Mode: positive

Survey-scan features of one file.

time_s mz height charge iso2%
994 681.568 2.2e1 - -
994 813.620 1.9e1 - -
994 419.299 1.7e1 - -
994 614.522 3.9e1 - -
994 496.448 3.0e1 - -
994 613.490 2.3e1 - -
994 217.103 1.8e1 - -
995 591.521 4.8e1 - -
995 732.662 3.7e1 - -
995 229.138 3.4e1 - -
995 575.496 3.3e1 - -
995 215.121 2.4e1 - -
995 494.440 2.2e1 - -
995 711.583 1.8e1 - -
995 678.639 4.7e1 - -
995 626.513 2.9e1 - -
995 587.484 2.6e1 - -
995 519.435 2.1e1 - -
996 648.599 6.0e1 - -
996 633.560 4.5e1 - -
996 577.504 4.4e1 - -
996 523.465 2.4e1 - -
996 746.693 2.2e1 - -
996 513.495 1.3e1 - -
996 543.522 1.0e1 - -
996 645.569 4.7e1 - -
996 548.478 3.9e1 - -
996 103.960 2.2e1 - -
996 625.508 1.9e1 - -
997 664.617 5.9e1 - -
997 619.544 4.6e1 - -
997 647.575 3.9e1 - -
997 628.532 3.8e1 - -
997 720.641 3.4e1 - -
997 561.486 3.1e1 - -
997 482.442 2.0e1 - -
997 758.661 1.9e1 - -
997 666.636 5.4e1 - -
997 631.550 3.8e1 - -
997 724.638 2.6e1 - -
997 556.534 2.5e1 - -
997 143.961 1.3e1 - -
997 778.690 1.1e1 - -
998 593.539 4.7e1 - -
998 441.278 2.9e1 - -
998 699.600 2.7e1 - -
998 129.995 2.5e1 - -
999 676.620 4.8e1 - -
999 602.516 4.0e1 - -
999 669.554 3.0e1 - -
999 599.503 2.7e1 - -
999 304.964 2.4e1 - -
999 362.916 1.5e1 - -
999 624.585 5.6e1 - -
999 436.321 4.7e1 - -
999 524.487 4.5e1 - -
999 575.485 3.2e1 - -
999 508.455 3.0e1 - -
999 601.508 2.9e1 - -
999 147.933 1.3e1 - -
999 718.521 1.1e1 - -
1000 605.544 4.6e1 - -
1000 167.034 4.5e1 - -
1000 485.330 2.0e1 - -
1000 520.225 1.8e1 - -
1000 734.694 1.6e1 - -
1000 603.523 4.7e1 - -
1000 712.631 2.5e1 - -
1000 599.486 2.4e1 - -
1000 726.601 2.1e1 - -
1000 741.621 1.7e1 - -
1001 652.607 5.0e1 - -
1001 589.508 3.7e1 - -
1001 670.572 2.9e1 - -
1001 571.444 2.2e1 - -
1001 644.562 5.4e1 - -
1001 371.298 4.8e1 - -
1001 601.501 3.1e1 - -
1001 551.505 2.7e1 - -
1001 103.964 2.0e1 - -
1001 543.437 1.7e1 - -
1001 479.417 1.0e1 - -
1002 591.529 2.9e1 - -
1002 657.554 2.7e1 - -
1002 537.469 2.7e1 - -
1002 226.949 5.4e1 - -
1002 690.627 5.2e1 - -
1002 273.161 4.5e1 - -
1002 567.532 3.9e1 - -
1002 559.449 2.8e1 - -
1002 698.620 2.8e1 - -
1002 506.440 2.1e1 - -
1002 365.876 1.1e1 - -
1003 662.595 5.8e1 - -
1003 565.508 4.8e1 - -
1003 229.140 3.7e1 - -
1003 273.157 3.6e1 - -
1003 557.452 2.7e1 - -
1003 661.578 4.4e1 - -
1003 615.520 3.3e1 - -
